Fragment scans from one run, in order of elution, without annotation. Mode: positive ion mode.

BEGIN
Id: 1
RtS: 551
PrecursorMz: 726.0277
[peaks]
724.483 | 794
723.612 | 402
723.487 | 999
723.404 | 282
680.478 | 144
679.469 | 434
622.416 | 161
621.429 | 193
564.383 | 188
563.385 | 383
506.354 | 140
505.342 | 519
448.306 | 175
447.302 | 508
401.292 | 161
389.257 | 373
371.247 | 157
337.114 | 284
186.125 | 272
175.135 | 491
157.106 | 405
117.092 | 519
115.077 | 142
99.079 | 195
89.059 | 166
END

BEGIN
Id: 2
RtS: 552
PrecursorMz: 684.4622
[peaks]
684.463 | 999
681.960 | 38
681.458 | 87
680.948 | 50
661.971 | 34
661.456 | 53
647.645 | 37
646.638 | 120
645.639 | 299
382.388 | 80
381.390 | 420
367.149 | 69
366.146 | 85
365.141 | 90
364.369 | 85
339.116 | 35
338.108 | 77
337.113 | 86
100.114 | 34
END

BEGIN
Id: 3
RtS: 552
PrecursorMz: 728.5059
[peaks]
728.507 | 999
726.513 | 8
726.175 | 11
725.842 | 16
725.506 | 22
724.979 | 7
679.465 | 9
622.428 | 6
621.427 | 10
563.384 | 7
505.343 | 14
447.300 | 14
389.256 | 13
371.250 | 6
338.110 | 6
337.110 | 23
331.216 | 5
186.130 | 8
175.136 | 10
117.090 | 11
99.081 | 5
END

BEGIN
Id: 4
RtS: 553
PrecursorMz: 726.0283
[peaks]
724.479 | 434
724.410 | 141
723.489 | 692
723.400 | 174
679.482 | 143
622.434 | 137
621.432 | 201
563.388 | 227
505.348 | 256
503.323 | 116
448.304 | 81
447.299 | 264
390.259 | 121
389.254 | 250
387.231 | 94
338.113 | 248
337.110 | 999
313.203 | 127
244.171 | 181
215.150 | 167
186.129 | 87
175.134 | 280
157.103 | 91
117.093 | 213
115.075 | 175
END

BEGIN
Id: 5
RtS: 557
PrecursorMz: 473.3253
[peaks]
473.319 | 59
471.336 | 53
418.266 | 100
417.261 | 248
363.178 | 169
362.204 | 310
361.198 | 999
307.110 | 112
306.135 | 69
305.134 | 778
252.056 | 48
251.050 | 88
249.071 | 384
END

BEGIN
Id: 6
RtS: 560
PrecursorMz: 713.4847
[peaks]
713.482 | 999
711.434 | 101
710.465 | 78
690.983 | 23
680.469 | 27
621.435 | 33
619.412 | 29
563.379 | 49
561.370 | 32
505.340 | 29
503.325 | 36
447.302 | 61
445.286 | 47
438.299 | 23
389.259 | 58
387.240 | 20
366.148 | 33
337.110 | 85
175.136 | 52
117.091 | 50
115.075 | 64
END

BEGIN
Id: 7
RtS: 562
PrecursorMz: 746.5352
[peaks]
738.517 | 130
737.514 | 348
680.468 | 135
679.467 | 381
622.432 | 214
621.426 | 447
619.411 | 161
564.389 | 206
563.384 | 540
561.365 | 105
506.344 | 232
505.342 | 695
503.322 | 102
448.302 | 158
447.299 | 999
445.280 | 116
390.258 | 139
389.257 | 631
371.248 | 192
331.212 | 250
313.200 | 178
233.177 | 219
186.127 | 264
175.136 | 477
157.125 | 241
157.105 | 228
117.092 | 715
115.077 | 296
END

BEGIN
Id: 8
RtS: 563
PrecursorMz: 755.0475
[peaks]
753.499 | 999
738.512 | 235
737.503 | 393
680.463 | 179
679.470 | 235
621.424 | 313
564.391 | 252
563.384 | 448
506.344 | 136
505.342 | 633
487.341 | 136
447.299 | 674
445.240 | 143
401.290 | 192
389.260 | 509
371.249 | 129
337.107 | 153
331.217 | 242
313.202 | 230
233.180 | 310
215.149 | 204
186.126 | 495
175.136 | 439
157.106 | 376
117.093 | 453
99.078 | 160
END

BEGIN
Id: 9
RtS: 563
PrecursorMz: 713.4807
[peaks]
713.482 | 999
711.440 | 130
710.471 | 83
710.438 | 73
505.344 | 71
496.340 | 42
389.259 | 41
337.109 | 113
END

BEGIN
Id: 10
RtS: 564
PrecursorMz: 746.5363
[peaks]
738.508 | 196
737.514 | 417
680.471 | 200
679.468 | 543
622.424 | 216
621.424 | 607
564.388 | 160
563.384 | 779
561.370 | 161
506.344 | 285
505.341 | 901
503.322 | 187
448.303 | 189
447.299 | 999
390.260 | 224
389.258 | 734
371.247 | 141
331.215 | 297
313.204 | 285
233.178 | 312
186.128 | 233
175.135 | 658
157.123 | 241
157.106 | 285
117.092 | 725
115.076 | 319
99.081 | 191
81.031 | 149
END

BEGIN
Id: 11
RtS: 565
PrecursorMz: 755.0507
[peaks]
753.493 | 999
753.406 | 115
737.515 | 205
680.461 | 140
679.474 | 343
622.419 | 218
621.426 | 310
563.381 | 447
506.342 | 119
505.344 | 524
503.324 | 131
447.304 | 411
401.286 | 168
389.256 | 140
387.243 | 131
337.108 | 169
331.216 | 172
313.197 | 139
244.171 | 190
233.179 | 259
215.145 | 155
186.128 | 327
175.138 | 256
157.106 | 152
117.091 | 365
115.077 | 228
END

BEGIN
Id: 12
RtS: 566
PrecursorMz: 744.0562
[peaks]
742.496 | 225
738.509 | 183
737.512 | 410
680.465 | 190
679.466 | 471
621.424 | 538
564.383 | 186
563.380 | 676
561.368 | 282
506.345 | 200
505.342 | 849
503.322 | 307
448.303 | 183
447.299 | 999
445.289 | 360
390.260 | 180
389.257 | 973
387.238 | 311
331.215 | 342
313.202 | 318
233.179 | 287
186.125 | 212
175.135 | 569
157.125 | 269
157.106 | 346
117.092 | 838
115.076 | 612
99.082 | 273
END

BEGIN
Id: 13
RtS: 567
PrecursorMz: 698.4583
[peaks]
698.455 | 999
675.456 | 84
401.361 | 112
385.326 | 55
384.332 | 72
337.115 | 76
87.045 | 47
END

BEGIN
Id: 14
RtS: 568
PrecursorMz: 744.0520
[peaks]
742.502 | 999
737.511 | 339
680.471 | 152
679.466 | 415
677.457 | 145
621.424 | 405
619.404 | 147
563.382 | 486
561.367 | 186
506.344 | 169
505.342 | 512
503.324 | 300
448.304 | 197
447.297 | 707
445.281 | 268
389.258 | 596
387.242 | 365
331.212 | 153
313.208 | 165
311.187 | 158
233.177 | 192
186.125 | 159
175.135 | 570
157.123 | 238
157.104 | 293
117.092 | 419
115.077 | 799
99.080 | 223
END

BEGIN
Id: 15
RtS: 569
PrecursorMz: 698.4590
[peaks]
698.458 | 999
675.454 | 89
665.599 | 68
417.235 | 54
401.353 | 68
384.329 | 103
337.112 | 82
END

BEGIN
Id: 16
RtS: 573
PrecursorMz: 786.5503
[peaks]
786.546 | 999
737.514 | 12
679.468 | 19
621.428 | 16
563.380 | 13
505.332 | 16
448.303 | 7
447.299 | 29
389.257 | 9
337.108 | 10
331.210 | 9
273.197 | 6
235.168 | 6
233.179 | 14
215.148 | 11
186.125 | 17
177.115 | 6
175.134 | 15
157.107 | 21
137.108 | 9
117.092 | 27
115.073 | 10
108.087 | 12
END

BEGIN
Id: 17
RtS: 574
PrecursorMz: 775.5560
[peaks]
738.516 | 176
737.511 | 379
680.475 | 245
679.467 | 610
622.425 | 201
621.428 | 749
564.388 | 235
563.384 | 808
506.344 | 311
505.341 | 897
503.327 | 158
448.300 | 236
447.298 | 999
445.284 | 161
429.289 | 212
390.261 | 212
389.256 | 847
331.210 | 353
313.203 | 314
233.178 | 522
215.150 | 162
186.127 | 462
175.135 | 678
157.122 | 280
157.107 | 349
117.092 | 752
115.076 | 353
87.044 | 164
END

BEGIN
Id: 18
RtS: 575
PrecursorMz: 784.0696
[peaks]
737.511 | 491
680.474 | 319
679.463 | 442
622.431 | 438
621.417 | 447
621.380 | 191
619.411 | 176
563.385 | 580
506.343 | 320
505.342 | 757
448.299 | 222
447.301 | 605
390.258 | 282
389.254 | 588
387.248 | 229
371.245 | 275
331.204 | 218
292.230 | 163
273.192 | 205
244.173 | 216
233.180 | 499
186.128 | 381
175.134 | 999
157.109 | 195
117.091 | 815
115.076 | 491
108.088 | 220
87.043 | 311
END

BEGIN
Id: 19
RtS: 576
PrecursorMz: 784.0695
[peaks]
738.513 | 270
737.510 | 361
698.458 | 206
680.469 | 393
679.467 | 640
621.427 | 589
619.408 | 400
563.384 | 731
506.348 | 232
505.342 | 931
448.301 | 238
447.298 | 961
389.256 | 999
337.104 | 236
331.211 | 336
313.200 | 168
291.223 | 189
233.178 | 595
215.140 | 279
186.125 | 555
175.135 | 589
166.129 | 206
159.142 | 238
157.125 | 264
157.106 | 280
117.091 | 965
115.076 | 389
87.044 | 302
END

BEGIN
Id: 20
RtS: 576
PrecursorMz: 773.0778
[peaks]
738.510 | 210
737.511 | 423
679.469 | 479
622.427 | 200
621.427 | 638
564.384 | 174
563.383 | 704
561.370 | 211
506.343 | 203
505.344 | 732
503.322 | 192
448.301 | 216
447.299 | 999
445.286 | 204
390.258 | 187
389.257 | 776
387.240 | 220
371.243 | 178
331.215 | 283
313.202 | 189
233.177 | 342
186.127 | 326
175.135 | 504
157.123 | 208
157.104 | 328
117.092 | 666
115.076 | 417
99.079 | 195
END

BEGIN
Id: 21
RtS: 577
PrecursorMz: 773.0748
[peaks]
738.509 | 195
737.508 | 488
680.476 | 250
679.467 | 738
622.424 | 242
621.426 | 795
619.410 | 271
564.385 | 220
563.380 | 892
561.368 | 213
505.341 | 991
503.326 | 255
448.304 | 221
447.298 | 999
445.281 | 308
389.256 | 904
387.239 | 345
371.243 | 202
331.213 | 349
313.203 | 345
233.177 | 302
186.126 | 448
175.134 | 679
157.124 | 291
157.105 | 410
117.091 | 985
115.077 | 467
99.081 | 248
END

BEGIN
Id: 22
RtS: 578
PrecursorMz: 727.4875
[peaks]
727.480 | 999
725.838 | 156
725.504 | 126
724.491 | 71
724.337 | 65
475.299 | 66
337.110 | 52
175.136 | 70
99.083 | 52
END

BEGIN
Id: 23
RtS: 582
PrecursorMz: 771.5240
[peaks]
771.526 | 999
738.517 | 31
737.503 | 73
679.477 | 93
621.429 | 128
563.385 | 76
505.336 | 127
503.321 | 55
447.296 | 114
445.285 | 79
429.287 | 38
390.258 | 32
389.260 | 113
387.234 | 55
337.108 | 39
331.220 | 40
233.173 | 31
186.126 | 33
175.135 | 87
157.124 | 77
157.107 | 52
137.107 | 31
117.093 | 167
115.076 | 152
99.083 | 33
97.066 | 36
87.047 | 45
END

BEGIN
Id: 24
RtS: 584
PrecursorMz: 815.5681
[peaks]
815.567 | 999
795.548 | 12
737.506 | 10
679.465 | 13
621.422 | 15
563.385 | 14
554.376 | 10
505.337 | 12
467.316 | 17
447.301 | 18
389.249 | 18
337.112 | 28
331.218 | 9
291.220 | 9
175.137 | 20
157.106 | 11
117.092 | 25
END

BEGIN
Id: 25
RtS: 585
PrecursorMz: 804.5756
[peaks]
802.894 | 330
795.549 | 373
738.518 | 232
737.506 | 443
680.473 | 169
679.466 | 583
622.427 | 284
621.421 | 621
564.383 | 210
563.384 | 628
561.372 | 204
506.345 | 253
505.341 | 999
503.323 | 262
447.298 | 949
390.258 | 197
389.255 | 811
331.213 | 316
313.201 | 212
233.178 | 394
215.151 | 177
186.126 | 321
175.134 | 665
157.125 | 308
157.105 | 278
117.091 | 701
115.074 | 298
99.081 | 222
END

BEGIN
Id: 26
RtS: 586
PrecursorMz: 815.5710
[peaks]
815.567 | 999
812.541 | 7
795.558 | 11
738.525 | 9
737.512 | 11
679.468 | 11
622.423 | 5
621.421 | 17
564.393 | 7
563.385 | 15
506.342 | 6
505.340 | 24
496.343 | 6
467.315 | 6
448.304 | 6
447.301 | 13
390.260 | 6
389.253 | 18
338.112 | 6
337.115 | 14
233.179 | 6
215.147 | 10
186.125 | 7
175.135 | 13
157.121 | 7
157.103 | 9
117.094 | 8
99.080 | 7
END

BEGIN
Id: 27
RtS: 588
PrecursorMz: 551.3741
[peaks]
551.374 | 999
548.057 | 59
493.999 | 66
423.191 | 63
389.257 | 60
337.106 | 61
296.265 | 53
282.287 | 60
249.068 | 75
249.046 | 55
232.116 | 103
209.031 | 84
203.094 | 127
175.070 | 66
174.074 | 162
155.081 | 75
END

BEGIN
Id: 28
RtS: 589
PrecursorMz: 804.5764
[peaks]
795.550 | 325
737.510 | 382
680.473 | 249
679.468 | 631
677.449 | 215
622.425 | 311
621.427 | 658
619.410 | 205
564.389 | 191
563.383 | 625
561.365 | 184
506.341 | 224
505.340 | 762
503.323 | 189
448.301 | 183
447.298 | 833
445.285 | 248
389.256 | 999
331.213 | 318
313.201 | 238
233.178 | 283
186.127 | 333
175.134 | 679
157.125 | 287
157.105 | 307
117.092 | 651
115.076 | 479
99.081 | 278
END

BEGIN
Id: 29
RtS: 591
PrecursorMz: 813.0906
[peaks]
795.555 | 381
737.501 | 354
679.468 | 385
622.427 | 299
621.426 | 535
563.384 | 904
505.342 | 480
496.840 | 319
496.335 | 468
467.320 | 370
448.300 | 374
447.294 | 865
389.252 | 767
380.251 | 437
337.109 | 999
313.196 | 303
273.192 | 315
233.181 | 397
215.151 | 346
186.125 | 736
175.135 | 967
157.105 | 783
117.092 | 401
115.075 | 401
END

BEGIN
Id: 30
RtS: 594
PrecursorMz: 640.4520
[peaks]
640.454 | 999
337.109 | 55
326.202 | 59
325.200 | 188
END

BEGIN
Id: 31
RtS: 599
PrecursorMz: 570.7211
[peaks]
570.724 | 999
539.277 | 27
505.342 | 33
365.140 | 28
307.082 | 20
261.135 | 29
249.065 | 49
233.117 | 47
232.111 | 33
204.089 | 28
203.095 | 32
175.076 | 23
174.072 | 35
155.079 | 35
155.054 | 24
END

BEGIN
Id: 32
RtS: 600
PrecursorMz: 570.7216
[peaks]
570.723 | 999
505.340 | 19
389.254 | 17
365.159 | 19
307.104 | 21
261.122 | 14
249.060 | 23
232.116 | 29
204.095 | 17
203.091 | 21
174.074 | 28
155.079 | 17
115.075 | 17
END

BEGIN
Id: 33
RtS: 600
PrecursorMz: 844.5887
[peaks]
844.588 | 999
843.068 | 6
795.550 | 13
738.509 | 7
737.507 | 10
680.478 | 6
679.471 | 10
621.427 | 16
563.377 | 24
506.343 | 8
505.338 | 15
447.310 | 11
389.254 | 12
387.243 | 6
337.106 | 10
331.217 | 7
273.193 | 6
244.171 | 8
233.179 | 6
215.149 | 10
186.124 | 14
185.120 | 8
175.138 | 12
157.126 | 10
157.105 | 7
117.093 | 22
END

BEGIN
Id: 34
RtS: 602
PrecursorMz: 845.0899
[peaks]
845.089 | 999
843.580 | 121
795.557 | 13
737.494 | 15
735.486 | 9
679.464 | 10
622.433 | 9
621.423 | 19
564.395 | 10
563.381 | 17
506.342 | 8
505.339 | 13
447.296 | 21
389.247 | 14
337.109 | 15
331.219 | 14
244.167 | 13
186.124 | 12
175.136 | 12
157.124 | 29
117.093 | 23
115.077 | 9
99.084 | 11
END

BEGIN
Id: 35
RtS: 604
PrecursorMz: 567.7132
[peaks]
539.278 | 256
447.294 | 240
328.182 | 277
310.315 | 404
307.107 | 218
299.305 | 245
283.283 | 221
282.284 | 999
249.063 | 388
209.036 | 221
203.095 | 609
175.071 | 420
161.081 | 215
END

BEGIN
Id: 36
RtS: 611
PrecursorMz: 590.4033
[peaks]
590.404 | 999
563.377 | 16
505.342 | 14
447.292 | 14
232.112 | 11
205.095 | 12
204.094 | 12
203.095 | 16
174.071 | 17
END

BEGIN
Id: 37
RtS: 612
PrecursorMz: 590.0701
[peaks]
590.069 | 999
563.373 | 12
505.341 | 11
503.335 | 8
496.329 | 10
447.301 | 18
389.242 | 9
365.148 | 9
307.107 | 15
261.137 | 7
249.065 | 15
233.114 | 17
232.117 | 12
209.037 | 7
204.096 | 10
203.095 | 17
175.076 | 10
174.074 | 29
161.080 | 11
117.093 | 14
END

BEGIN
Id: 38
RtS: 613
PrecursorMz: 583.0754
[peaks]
563.379 | 236
525.356 | 293
506.339 | 154
505.343 | 495
496.836 | 313
496.336 | 288
467.813 | 235
467.315 | 353
447.298 | 999
439.295 | 174
438.794 | 338
438.293 | 539
409.771 | 274
409.269 | 560
390.259 | 160
389.255 | 690
380.751 | 219
380.247 | 724
371.240 | 288
351.228 | 226
331.213 | 280
313.202 | 295
233.177 | 208
186.125 | 250
175.134 | 275
157.105 | 247
117.091 | 380
115.074 | 228
END

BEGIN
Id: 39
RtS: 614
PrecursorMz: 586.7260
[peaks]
558.022 | 670
526.849 | 305
505.342 | 870
496.836 | 413
496.333 | 302
468.320 | 428
467.316 | 419
448.300 | 488
447.299 | 856
438.794 | 601
438.299 | 449
410.281 | 317
409.765 | 314
409.267 | 864
390.259 | 446
389.257 | 999
351.733 | 604
262.135 | 452
261.134 | 607
233.113 | 299
232.114 | 649
203.095 | 718
175.130 | 302
175.075 | 493
174.074 | 772
142.069 | 368
117.092 | 539
87.044 | 392
END

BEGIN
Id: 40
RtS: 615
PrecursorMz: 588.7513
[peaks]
558.019 | 469
505.342 | 355
496.330 | 349
447.301 | 438
389.260 | 265
365.144 | 324
328.183 | 311
307.111 | 324
261.138 | 290
249.069 | 318
247.053 | 318
233.119 | 244
232.116 | 672
204.095 | 314
203.094 | 688
183.080 | 250
174.073 | 999
155.081 | 419
END

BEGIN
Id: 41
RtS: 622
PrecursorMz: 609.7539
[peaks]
609.750 | 999
607.411 | 14
563.382 | 17
505.335 | 9
447.294 | 20
445.277 | 9
438.291 | 14
409.273 | 15
389.260 | 10
380.251 | 10
347.140 | 11
234.115 | 10
233.178 | 12
233.107 | 13
232.112 | 13
203.091 | 9
175.134 | 20
175.072 | 14
134.039 | 9
117.091 | 10
108.086 | 10
END

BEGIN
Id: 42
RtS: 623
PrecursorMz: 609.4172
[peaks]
609.415 | 999
564.373 | 9
563.378 | 26
505.337 | 13
448.294 | 7
447.298 | 29
438.292 | 12
409.269 | 8
389.258 | 8
365.144 | 8
337.109 | 8
331.212 | 9
290.163 | 12
261.130 | 8
249.064 | 12
233.174 | 9
232.119 | 17
209.035 | 8
204.094 | 11
203.094 | 19
175.136 | 13
175.066 | 8
174.072 | 8
157.123 | 8
157.107 | 8
155.078 | 11
117.090 | 8
END

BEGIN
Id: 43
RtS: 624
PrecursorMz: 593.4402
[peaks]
590.735 | 214
590.405 | 297
590.064 | 254
563.382 | 371
561.362 | 142
506.342 | 252
505.339 | 479
487.326 | 129
447.295 | 589
445.283 | 146
390.260 | 141
389.256 | 463
371.242 | 122
331.215 | 220
255.156 | 115
233.175 | 409
195.152 | 180
186.126 | 119
175.134 | 555
166.129 | 183
157.125 | 416
137.108 | 586
117.091 | 679
115.075 | 379
108.086 | 999
99.081 | 139
87.043 | 237
79.063 | 117
END

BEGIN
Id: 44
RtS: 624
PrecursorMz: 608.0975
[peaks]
597.320 | 333
564.384 | 271
563.388 | 386
505.346 | 595
481.232 | 277
467.312 | 315
447.299 | 560
409.773 | 271
389.253 | 769
371.246 | 445
331.212 | 362
307.100 | 286
262.135 | 413
261.133 | 583
249.068 | 699
233.116 | 430
232.115 | 825
203.091 | 457
186.125 | 307
175.072 | 837
174.074 | 669
155.077 | 999
137.106 | 289
117.090 | 819
END

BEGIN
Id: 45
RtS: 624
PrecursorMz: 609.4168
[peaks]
609.417 | 999
563.378 | 14
505.345 | 13
496.329 | 11
467.307 | 8
448.292 | 6
447.301 | 14
438.791 | 6
438.292 | 15
409.270 | 14
389.260 | 11
371.245 | 7
351.227 | 6
331.205 | 7
261.141 | 9
249.064 | 6
233.108 | 8
232.115 | 18
203.096 | 19
175.133 | 21
175.068 | 7
174.073 | 11
117.092 | 10
END

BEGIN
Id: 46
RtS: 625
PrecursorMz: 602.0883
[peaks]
563.384 | 272
554.376 | 243
525.348 | 312
506.343 | 209
505.340 | 530
496.831 | 245
496.335 | 531
467.814 | 419
467.311 | 693
448.299 | 256
447.299 | 999
445.281 | 200
438.793 | 441
438.291 | 985
409.773 | 285
409.271 | 865
408.265 | 212
389.255 | 849
380.750 | 379
380.250 | 601
371.245 | 280
351.227 | 423
331.213 | 247
313.202 | 345
186.127 | 330
175.135 | 305
157.104 | 224
117.093 | 391
END

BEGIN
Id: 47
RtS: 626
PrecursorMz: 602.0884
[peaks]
563.380 | 411
525.356 | 440
505.337 | 459
496.834 | 282
496.333 | 445
467.813 | 396
467.311 | 730
447.298 | 744
438.795 | 257
438.290 | 861
429.285 | 369
409.770 | 342
409.271 | 999
390.259 | 230
389.254 | 808
380.750 | 383
380.251 | 741
371.243 | 419
351.228 | 337
342.222 | 270
331.213 | 346
313.204 | 433
233.175 | 272
186.125 | 247
175.134 | 398
157.105 | 230
117.091 | 539
115.075 | 227
END

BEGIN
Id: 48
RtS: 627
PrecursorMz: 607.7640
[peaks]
563.388 | 473
539.275 | 255
525.348 | 296
506.348 | 260
505.337 | 627
496.333 | 255
481.234 | 367
447.297 | 979
438.289 | 303
409.273 | 379
389.253 | 377
331.213 | 260
313.201 | 347
261.137 | 341
249.062 | 288
247.050 | 324
233.116 | 283
232.117 | 999
204.091 | 557
203.091 | 835
175.134 | 577
174.075 | 900
157.124 | 417
155.082 | 364
117.090 | 293
115.075 | 314
END

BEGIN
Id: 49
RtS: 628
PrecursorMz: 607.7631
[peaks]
604.406 | 284
563.394 | 532
505.333 | 482
481.236 | 420
467.318 | 428
447.298 | 618
438.794 | 282
438.290 | 423
409.272 | 297
389.256 | 751
380.243 | 381
365.153 | 287
313.198 | 334
290.158 | 261
261.138 | 274
249.068 | 441
233.115 | 529
232.117 | 722
204.089 | 441
203.094 | 999
175.136 | 519
174.075 | 921
155.081 | 292
154.058 | 266
115.076 | 503
99.083 | 394
END

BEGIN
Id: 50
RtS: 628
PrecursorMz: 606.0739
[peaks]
604.424 | 300
563.383 | 390
554.876 | 348
505.334 | 370
496.834 | 276
496.330 | 287
468.310 | 256
467.818 | 470
467.315 | 382
448.300 | 364
447.294 | 999
439.292 | 296
438.794 | 716
438.289 | 688
409.773 | 633
409.270 | 489
390.255 | 311
389.252 | 829
380.753 | 328
380.247 | 741
371.244 | 282
331.219 | 309
261.135 | 353
232.114 | 704
203.095 | 355
175.135 | 386
155.079 | 432
117.092 | 584
END

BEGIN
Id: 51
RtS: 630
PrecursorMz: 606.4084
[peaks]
563.376 | 279
554.883 | 279
506.345 | 296
505.340 | 758
496.334 | 274
468.317 | 342
467.313 | 361
447.304 | 999
438.794 | 506
438.301 | 274
409.771 | 471
409.273 | 690
389.256 | 750
380.750 | 282
380.248 | 501
365.149 | 268
351.235 | 287
261.141 | 821
251.056 | 260
233.115 | 298
232.114 | 323
203.094 | 977
175.092 | 345
175.067 | 266
174.075 | 408
155.079 | 301
117.093 | 356
115.078 | 290
END

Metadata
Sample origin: Homo sapiens
Mass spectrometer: maXis
Preparation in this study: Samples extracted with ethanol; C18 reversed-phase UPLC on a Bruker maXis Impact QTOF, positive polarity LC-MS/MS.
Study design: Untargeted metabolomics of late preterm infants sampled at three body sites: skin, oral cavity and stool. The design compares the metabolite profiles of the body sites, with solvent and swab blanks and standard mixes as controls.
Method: C18 RP-UPLC maXis Impact positive mode
Clinical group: healthy late preterm infant
Material: skin swab
